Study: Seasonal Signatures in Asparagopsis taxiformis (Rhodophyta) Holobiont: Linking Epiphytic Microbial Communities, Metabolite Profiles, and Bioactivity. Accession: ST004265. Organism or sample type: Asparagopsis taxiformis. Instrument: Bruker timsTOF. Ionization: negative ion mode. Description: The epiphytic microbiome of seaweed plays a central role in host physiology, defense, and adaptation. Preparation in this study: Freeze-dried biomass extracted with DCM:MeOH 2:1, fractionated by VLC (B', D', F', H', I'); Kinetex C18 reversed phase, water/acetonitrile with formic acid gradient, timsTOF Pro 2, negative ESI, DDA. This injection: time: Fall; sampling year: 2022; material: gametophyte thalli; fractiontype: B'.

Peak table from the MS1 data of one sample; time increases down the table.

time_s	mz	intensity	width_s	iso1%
14	255.2334	1.5e3	18	-
17	142.9965	1.1e3	7	-
18	350.8700	1.1e3	6	-
30	568.6404	3.2e3	7	-
30	174.8808	3.2e3	7	-
32	422.6513	4.1e3	5	-
32	300.8328	3.7e3	7	-
32	222.8193	3.3e3	9	-
32	372.8228	3.1e3	23	-
32	294.8029	2.6e3	7	-
33	136.9829	2.6e3	7	-
35	223.8707	2.5e3	7	-
37	200.8380	2.5e3	19	-
37	396.7184	2.0e3	7	-
39	238.8826	1.6e3	8	-
40	194.9429	2.8e3	8	-
40	289.7546	2.5e3	8	-
40	291.7522	2.3e3	8	-
42	378.7079	3.1e3	14	-
44	402.6614	3.5e3	11	-
44	421.7389	3.3e3	11	-
44	400.6636	3.3e3	12	-
44	439.6480	3.1e3	19	-
44	396.7588	1.8e3	8	-
44	517.5657	1.6e3	11	-
44	374.7761	1.6e3	6	-
45	376.7254	3.3e3	14	-
45	228.8510	2.8e3	22	-
45	515.5682	1.9e3	11	-
45	576.5883	1.7e3	7	-
47	442.6430	3.7e3	13	-
47	435.6532	2.4e3	13	-
47	311.7463	1.3e3	7	-
48	390.6631	4.3e3	20	-
48	316.7917	1.1e3	7	-
49	392.6609	4.4e3	20	-
49	232.8468	3.1e3	20	-
49	388.6633	1.9e3	15	-
51	166.8978	2.7e3	24	-
51	446.6420	1.7e3	19	-
52	444.6438	3.5e3	20	-
52	531.6299	2.6e3	8	-
53	261.8454	2.1e3	23	-
54	201.0258	3.9e3	48	-
60	244.9323	1.4e3	9	-
62	286.7401	2.4e3	13	-
62	228.9321	1.3e3	6	-
68	174.9929	2.2e3	77	-
70	228.8327	1.4e3	6	-
78	122.9680	1.3e3	13	-
78	142.9174	1.3e3	15	-
82	344.7407	1.8e3	34	-
89	122.9412	2.6e3	45	-
92	124.9381	1.8e3	38	-
96	234.9766	1.2e3	21	-
97	138.9403	1.2e3	8	-
98	156.9435	1.7e3	69	-
100	276.7995	1.3e3	7	-
101	222.9153	3.4e3	249	-
105	394.8516	1.4e3	41	-
113	294.9049	1.1e3	12	-
115	142.9172	1.3e3	6	-
119	255.2334	1.5e3	54	-
124	140.9195	1.2e3	5	-
125	220.8297	1.2e3	12	-
127	288.8877	1.1e3	13	-
128	120.9099	1.6e3	21	-
132	208.8596	2.3e3	54	-
134	294.9046	1.4e3	13	-
143	156.9432	1.4e3	26	-
144	162.9197	1.3e3	16	-
154	142.9172	1.3e3	9	-
157	118.9117	1.2e3	7	-
160	250.7537	1.3e3	10	-
161	120.9097	1.5e3	11	-
168	118.9117	1.3e3	6	-
169	142.9174	1.4e3	10	-
174	188.9057	1.4e3	21	-
182	252.7515	1.2e3	8	-
183	255.2335	1.4e3	21	-
184	142.9174	1.2e3	8	-
186	160.9218	1.4e3	12	-
186	156.9433	1.2e3	9	-
194	164.8996	1.4e3	8	-
195	194.9061	2.3e3	213	-
196	118.9116	1.4e3	30	-
198	156.9436	1.2e3	9	-
200	142.9173	1.2e3	12	-
201	220.8295	1.2e3	11	-
202	160.9218	1.6e3	10	-
202	174.9926	1.4e3	27	-
202	162.9203	1.2e3	8	-
208	255.2336	1.4e3	12	-
210	158.8450	1.4e3	9	-
211	249.8183	2.0e3	46	-
211	164.8994	1.4e3	14	-
213	188.9057	1.4e3	25	-
213	288.8875	1.3e3	14	-
215	192.8793	1.5e3	16	-
215	251.8160	1.3e3	18	-
216	308.8366	1.6e3	35	-
218	310.8339	1.5e3	13	-
219	194.8761	1.7e3	23	-
220	138.8752	1.2e3	14	-
221	142.9172	1.2e3	8	-
223	162.9013	1.5e3	26	-
224	158.8450	1.4e3	13	-
231	164.8994	1.5e3	81	-
233	250.7538	2.0e3	83	-
234	274.8209	1.4e3	20	-
236	252.7518	2.2e3	68	-
240	284.8149	1.5e3	11	-
242	372.8232	4.3e3	27	-
242	162.9201	1.3e3	6	-
245	162.9012	1.3e3	22	-
247	288.8875	1.2e3	8	-
247	290.8485	1.1e3	10	-
249	242.8205	1.2e3	8	-
250	276.9373	1.3e3	11	-
251	328.8799	2.5e3	244	-
251	394.8513	2.1e3	191	-
253	240.8232	3.5e3	23	-
253	236.8285	2.6e3	23	-
255	255.2333	1.2e3	37	-
257	420.1874	3.1e3	7	-
259	398.8097	1.3e3	4	-
260	534.5871	2.0e3	17	-
261	532.5895	2.3e3	13	-
264	344.7810	1.4e3	7	-
267	358.7389	1.7e3	18	-
267	204.9136	1.2e3	8	-
268	296.7605	2.8e3	43	-
268	398.8102	1.2e3	25	-
269	162.9015	1.3e3	8	-
270	290.7667	2.9e3	45	-
271	360.7370	1.6e3	16	-
272	118.8908	2.7e3	17	-
272	290.8479	1.5e3	85	-
273	328.7822	1.1e3	11	-
276	288.7683	1.8e3	15	-
276	156.9437	1.4e3	14	-
281	224.8762	1.8e3	116	-
282	255.2333	1.2e3	13	-
289	239.1657	2.1e3	7	-
290	284.8150	3.3e3	36	-
290	388.7434	1.4e3	15	-
293	286.8120	3.3e3	39	-
293	184.8833	2.1e3	66	-
293	374.7273	2.1e3	7	-
293	252.7521	1.3e3	9	-
296	346.7792	1.7e3	77	-
297	100.9857	1.3e3	13	-
298	140.9194	2.5e3	119	-
298	182.9890	1.4e3	13	-
300	162.9014	1.4e3	29	-
302	136.8777	1.7e3	84	-
304	154.1239	2.2e3	9	-
304	344.7810	1.9e3	56	-
306	142.9174	2.6e3	112	-
306	327.1821	2.0e3	5	-
308	396.8123	1.4e3	44	-
309	302.8172	2.3e3	7	-
309	332.7591	2.2e3	57	-
309	304.8144	2.0e3	7	-
310	328.7643	3.2e3	37	-
310	138.9402	3.1e3	10	-
311	140.9380	3.3e3	9	-
311	120.9095	2.9e3	144	-
311	299.0452	2.0e3	20	-
314	414.6810	2.3e3	8	-
314	226.8740	1.9e3	123	-
314	292.8461	1.7e3	120	-
315	197.1185	4.3e3	8	-
315	308.7593	2.5e3	40	-
315	458.6294	2.5e3	8	-
315	241.0754	1.6e3	20	-
317	460.6270	2.4e3	7	-
317	162.9013	1.2e3	17	-
318	240.0794	3.8e3	28	-
318	456.6322	1.3e3	5	-
319	261.0602	3.3e3	24	-
319	430.6959	2.2e3	47	-
319	377.6723	1.7e3	21	-
319	144.9650	1.6e3	73	-
322	460.5866	3.6e3	7	-
322	458.5884	3.3e3	7	-
322	390.6841	2.8e3	38	-
322	221.0676	2.8e3	26	-
322	341.1973	2.4e3	5	-
322	392.6818	2.0e3	37	-
322	182.9892	1.3e3	15	-
323	620.5246	1.4e3	13	-
325	310.7575	2.9e3	36	-
325	440.1822	2.0e3	7	-
325	388.6855	1.9e3	39	-
325	230.8717	1.6e3	41	-
326	416.6799	3.3e3	43	-
326	498.1260	3.0e3	8	-
326	432.6940	3.0e3	44	-
326	500.1246	2.1e3	8	-
327	420.6758	3.0e3	44	-
327	602.5135	1.7e3	22	-
329	220.1467	3.2e3	5	-
329	375.1001	3.1e3	5	-
329	373.1024	3.0e3	6	-
329	395.0837	2.9e3	5	-
329	118.9115	2.9e3	118	-
329	397.0817	2.5e3	5	-
329	434.6920	2.1e3	44	-
332	396.8124	1.5e3	18	-
333	332.8387	2.0e3	89	-
334	369.6806	1.8e3	37	-
334	164.8993	1.2e3	11	-
336	452.6628	2.1e3	6	-
336	450.6649	1.6e3	5	-
338	372.7134	2.6e3	99	-
339	398.8101	1.8e3	20	-
339	330.8405	1.7e3	120	-
341	376.7092	4.4e3	88	-
342	546.6047	3.0e3	8	-
342	592.5935	2.1e3	7	-
343	195.1395	4.4e3	8	-
343	548.6033	3.2e3	7	-
343	544.6076	1.8e3	6	-
343	590.5955	1.8e3	8	-
343	161.1004	1.6e3	28	-
344	250.7541	1.6e3	29	-
344	550.6001	1.6e3	5	-
346	500.6844	2.4e3	6	-
346	100.9858	2.2e3	156	-
347	394.8520	1.4e3	26	-
348	170.9453	1.8e3	5	-
348	244.9064	1.6e3	27	-
348	506.8329	1.5e3	20	-
349	172.9433	1.7e3	5	-
349	166.9578	1.2e3	12	-
352	102.0564	2.0e3	4	-
352	194.9060	1.4e3	14	-
352	434.8438	1.1e3	6	-
353	400.8685	4.3e3	60	-
355	190.1001	3.2e3	6	-
355	539.0474	2.7e3	6	-
355	204.9134	2.5e3	140	-
355	350.8708	1.5e3	53	-
356	136.8778	1.5e3	23	-
356	519.1435	1.4e3	6	-
357	247.1708	1.5e3	4	-
360	518.0925	2.4e3	6	-
361	626.0215	3.7e3	8	-
361	624.0229	3.5e3	7	-
361	520.0910	2.9e3	6	-
361	138.9405	1.5e3	8	-
362	312.9147	3.6e3	62	-
362	364.7503	2.3e3	6	-
362	440.8611	2.1e3	58	-
363	358.7561	2.4e3	6	-
364	255.1607	3.1e3	8	-
364	125.0244	1.7e3	5	-
365	400.9795	2.0e3	5	-
365	361.2425	1.9e3	7	-
367	126.0323	3.6e3	6	-
367	183.1394	2.8e3	6	-
367	166.9577	1.4e3	34	-
369	211.1706	3.8e3	7	-
369	323.1879	2.1e3	4	-
369	812.8653	2.0e3	7	-
369	142.9175	1.8e3	17	-
369	257.1763	1.8e3	7	-
369	814.8623	1.6e3	7	-
369	290.8478	1.4e3	18	-
370	194.0824	4.5e3	7	-
370	209.1549	2.1e3	11	-
370	299.1632	2.0e3	6	-
372	224.8759	1.7e3	8	-
373	241.2176	1.1e3	18	-
374	301.2387	2.4e3	7	-
376	374.1170	3.5e3	5	-
376	372.1189	2.8e3	6	-
376	144.9649	1.6e3	58	-
376	326.9068	1.5e3	9	-
378	352.2134	3.4e3	6	-
379	624.4984	3.4e3	7	-
379	622.5009	2.5e3	8	-
380	140.9783	2.7e3	129	-
380	162.9603	2.5e3	140	-
380	626.4962	2.2e3	7	-
380	394.8527	1.1e3	7	-
381	506.8328	1.4e3	11	-
382	239.0603	3.6e3	5	-
382	685.0303	1.3e3	11	-
382	244.8750	1.3e3	8	-
382	312.8239	1.2e3	7	-
383	244.9061	1.5e3	17	-
384	315.2550	2.8e3	11	-
386	333.2556	2.0e3	5	-
387	212.0749	1.6e3	4	-
387	114.9342	1.4e3	17	-
388	239.1656	1.4e3	4	-
389	223.1346	4.4e3	6	-
389	205.1238	1.6e3	4	-
391	292.7650	4.4e3	51	-
391	258.9076	3.2e3	5	-
391	256.9095	3.1e3	7	-
391	338.8337	2.8e3	6	-
391	432.7762	2.5e3	5	-
393	434.7741	2.3e3	4	-
393	224.8763	1.5e3	8	-
393	136.8777	1.5e3	17	-
394	288.7382	4.4e3	64	-
394	252.7521	3.1e3	13	-
394	250.7539	2.8e3	19	-
394	734.9546	2.6e3	15	-
394	142.9173	2.3e3	11	-
394	140.9196	1.7e3	10	-
395	284.7421	4.2e3	61	-
395	271.2284	2.0e3	14	-
395	290.8476	1.4e3	7	-
395	826.8801	1.2e3	5	-
396	430.6957	4.4e3	6	-
396	434.6920	4.2e3	6	-
396	208.8293	2.1e3	94	-
396	684.4379	1.9e3	5	-
396	634.8755	1.8e3	5	-
396	828.8774	1.5e3	7	-
398	145.0506	3.5e3	6	-
398	467.0906	3.1e3	6	-
398	527.2531	2.4e3	5	-
398	431.1708	2.3e3	5	-
398	810.8495	1.7e3	14	-
398	766.9011	1.6e3	18	-
398	812.8497	1.4e3	15	-
398	381.2650	1.4e3	6	-
398	312.8227	1.3e3	14	-
400	425.1583	4.0e3	6	-
400	214.8353	3.9e3	55	-
400	544.9668	3.4e3	5	-
400	206.8314	2.8e3	58	-
400	465.0922	2.6e3	8	-
400	296.7605	1.7e3	40	-
400	328.9227	1.6e3	12	-
400	466.6145	1.2e3	6	-
401	218.8313	3.7e3	55	-
401	746.9545	3.6e3	18	-
401	297.1536	2.9e3	8	-
401	894.8129	2.6e3	16	-
401	704.9174	2.5e3	29	-
401	702.9191	2.1e3	29	-
401	114.9340	1.3e3	6	-
401	440.8608	1.3e3	6	-
402	344.7598	4.4e3	7	-
402	327.1810	3.0e3	6	-
402	442.6783	2.3e3	5	-
402	297.2073	2.0e3	5	-
403	938.7612	1.4e3	5	-
404	986.7481	2.2e3	6	-
406	188.9056	4.3e3	12	-
406	470.7318	3.4e3	8	-
406	464.7374	1.9e3	7	-
407	282.8435	4.2e3	8	-
407	432.7572	3.3e3	6	-
407	269.2128	3.1e3	11	-
407	258.9072	3.1e3	7	-
407	280.8456	2.8e3	6	-
407	256.9096	2.7e3	8	-
407	880.8147	2.6e3	16	-
408	497.0963	2.0e3	19	-
408	352.8496	1.6e3	6	-
410	395.2441	3.6e3	5	-
410	558.6723	3.3e3	7	-
410	560.6707	2.6e3	8	-
410	772.8879	2.0e3	22	-
410	834.8283	1.9e3	13	-
411	440.8608	1.4e3	13	-
412	244.9062	1.7e3	30	-
413	359.1863	1.9e3	4	-
413	212.8382	1.3e3	24	-
414	244.8746	1.2e3	7	-
416	210.8877	1.7e3	20	-
416	310.8775	1.5e3	5	-
417	326.1881	2.0e3	12	-
417	166.8976	1.6e3	24	-
418	332.7280	3.3e3	25	-
419	334.7262	3.3e3	20	-
419	502.5788	3.1e3	7	-
419	422.7383	2.3e3	5	-
419	318.2184	1.7e3	5	-
420	504.5764	3.1e3	5	-
420	424.7368	2.4e3	5	-
420	464.6498	1.7e3	14	-
420	468.6456	1.4e3	13	-
421	305.2157	4.0e3	9	-
421	329.2703	3.9e3	10	-
421	820.8209	2.0e3	15	-
421	753.9066	1.4e3	7	-
422	466.6475	2.6e3	22	-
422	274.1819	2.4e3	10	-
423	419.1070	2.5e3	7	-
423	255.2334	1.5e3	21	-
425	692.9090	1.7e3	17	-
426	292.7770	3.4e3	16	-
